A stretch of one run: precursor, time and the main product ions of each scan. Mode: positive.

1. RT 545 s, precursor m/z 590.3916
135.1150,30; 168.1091,30; 175.1355,32; 178.0824,28; 241.2168,31; 251.0500,61; 363.1719,86; 364.1752,50; 475.3011,100; 476.2925,32

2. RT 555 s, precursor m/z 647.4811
115.0748,15; 115.1117,73; 117.0905,79; 173.1537,100; 174.1577,9; 175.1327,76; 231.1936,13; 233.1741,52; 291.2170,22; 349.2587,12

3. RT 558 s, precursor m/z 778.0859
117.0936,7; 228.9163,7; 297.9281,9; 439.2060,7; 449.9567,7; 561.9736,12; 693.9926,100; 694.9930,22; 736.0355,19; 778.0867,18

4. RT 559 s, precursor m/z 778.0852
175.1294,10; 215.9778,7; 297.9294,9; 429.9503,11; 449.9542,6; 561.9758,10; 693.9950,100; 695.0013,10; 736.0391,37; 778.0942,63

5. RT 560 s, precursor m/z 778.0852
99.0794,5; 173.1202,5; 246.9269,6; 449.9526,8; 561.9690,7; 693.9921,100; 694.9934,13; 736.0360,21; 737.0396,6; 778.0859,35

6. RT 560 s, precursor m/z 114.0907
113.0759,19; 114.0921,100

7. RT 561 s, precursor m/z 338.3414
135.1244,22; 171.1222,14; 241.1393,11; 280.1959,12; 321.3226,20; 336.3253,14; 338.3446,100

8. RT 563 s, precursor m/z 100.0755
100.0439,13; 100.0765,100; 100.1125,12

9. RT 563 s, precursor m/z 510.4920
121.1041,15; 123.1247,15; 142.9356,23; 236.2363,20; 237.2455,23; 252.2636,16; 254.2499,18; 264.2702,68; 492.4780,100; 493.4856,23

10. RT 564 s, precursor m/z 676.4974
115.0753,17; 115.1119,83; 116.1160,12; 117.0913,98; 173.1535,100; 174.1580,16; 175.1332,81; 231.1962,18; 233.1752,61; 291.2162,30

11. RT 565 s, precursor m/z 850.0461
117.0902,5; 175.1362,4; 246.9186,4; 299.9266,5; 543.9650,11; 675.9805,11; 693.9827,4; 808.0053,100; 809.0044,18; 850.0464,32

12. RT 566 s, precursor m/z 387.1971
169.0854,7; 173.1327,10; 179.1411,19; 277.2067,4; 286.0985,15; 317.3327,10; 385.2512,7; 385.3199,14; 387.1967,100

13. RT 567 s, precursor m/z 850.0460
245.9333,4; 543.9559,6; 563.9613,8; 655.9700,7; 675.9871,13; 695.9870,4; 807.9990,100; 809.0057,17; 810.0132,4; 850.0480,29

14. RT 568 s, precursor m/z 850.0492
87.0430,3; 117.0924,3; 233.1691,3; 543.9625,3; 675.9890,9; 808.0027,100; 809.0029,19; 809.9976,5; 847.6617,3; 850.0468,43

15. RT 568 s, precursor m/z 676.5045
115.0766,12; 115.1122,61; 117.0920,57; 173.1535,100; 175.1343,79; 231.1977,22; 233.1754,50; 291.2177,29; 349.2619,13; 407.3037,10

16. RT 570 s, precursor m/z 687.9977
115.1113,47; 117.0910,32; 173.1542,100; 175.1325,24; 214.1543,12; 231.1944,26; 232.1941,11; 233.1746,28; 429.2831,14; 487.3207,8

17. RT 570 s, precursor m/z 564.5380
261.2746,19; 298.2751,19; 308.2942,20; 310.3152,39; 326.3095,74; 515.3189,25; 528.5094,17; 544.5225,19; 546.5237,26; 564.5421,100

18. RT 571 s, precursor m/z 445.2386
97.0622,15; 117.0546,13; 163.1497,15; 177.0032,13; 191.8779,15; 233.1831,14; 265.1830,15; 399.2337,15; 443.3323,15; 445.2449,100

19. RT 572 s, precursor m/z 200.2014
181.0995,14; 200.2023,100

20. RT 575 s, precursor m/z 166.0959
125.0716,22; 166.0958,100

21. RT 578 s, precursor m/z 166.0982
124.0844,26; 166.0954,100

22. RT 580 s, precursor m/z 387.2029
146.0552,17; 150.0636,27; 245.1323,14; 285.0122,15; 329.0597,17; 335.1815,18; 367.3490,16; 385.2586,35; 385.2972,45; 387.2069,100

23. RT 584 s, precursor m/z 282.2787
109.0678,15; 111.0785,26; 155.0770,25; 165.1628,25; 167.1478,24; 176.1333,6; 181.1146,4; 205.1241,30; 233.9036,19; 282.2819,100

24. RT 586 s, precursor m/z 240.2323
112.0753,12; 221.1177,14; 223.1945,11; 240.2355,100

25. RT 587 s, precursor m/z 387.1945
133.0809,10; 201.0411,10; 237.1055,14; 255.1171,8; 279.2201,11; 281.0507,8; 281.2520,8; 370.1526,12; 371.0858,9; 387.1975,100

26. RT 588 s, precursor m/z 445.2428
111.1169,73; 185.1540,42; 255.1316,72; 295.1939,53; 312.1620,51; 341.1989,42; 351.1882,38; 429.0920,73; 443.3322,100; 443.4816,41

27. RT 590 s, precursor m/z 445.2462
313.1173,24; 341.1513,29; 357.9812,26; 359.1550,9; 400.2359,30; 410.0476,9; 429.0957,25; 445.2401,100

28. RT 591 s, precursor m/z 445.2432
185.0799,15; 341.0150,13; 367.2502,18; 369.2491,13; 383.3261,19; 399.1743,14; 400.2556,19; 426.0454,13; 443.3249,27; 445.2409,100

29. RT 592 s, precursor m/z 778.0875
115.1139,18; 173.1512,16; 231.1961,9; 317.9408,12; 449.9467,7; 693.9927,100; 694.9871,18; 736.0435,18; 775.5749,6; 778.0831,28

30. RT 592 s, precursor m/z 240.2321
149.1353,18; 200.1963,29; 222.1927,29; 240.2284,100

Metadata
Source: Homo sapiens
Mass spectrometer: maXis
Preparation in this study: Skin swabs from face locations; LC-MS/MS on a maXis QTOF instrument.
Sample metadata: treatment: Colgate facial cleanser; material: facial skin swab; time: day 14, 4 hours after use
Study: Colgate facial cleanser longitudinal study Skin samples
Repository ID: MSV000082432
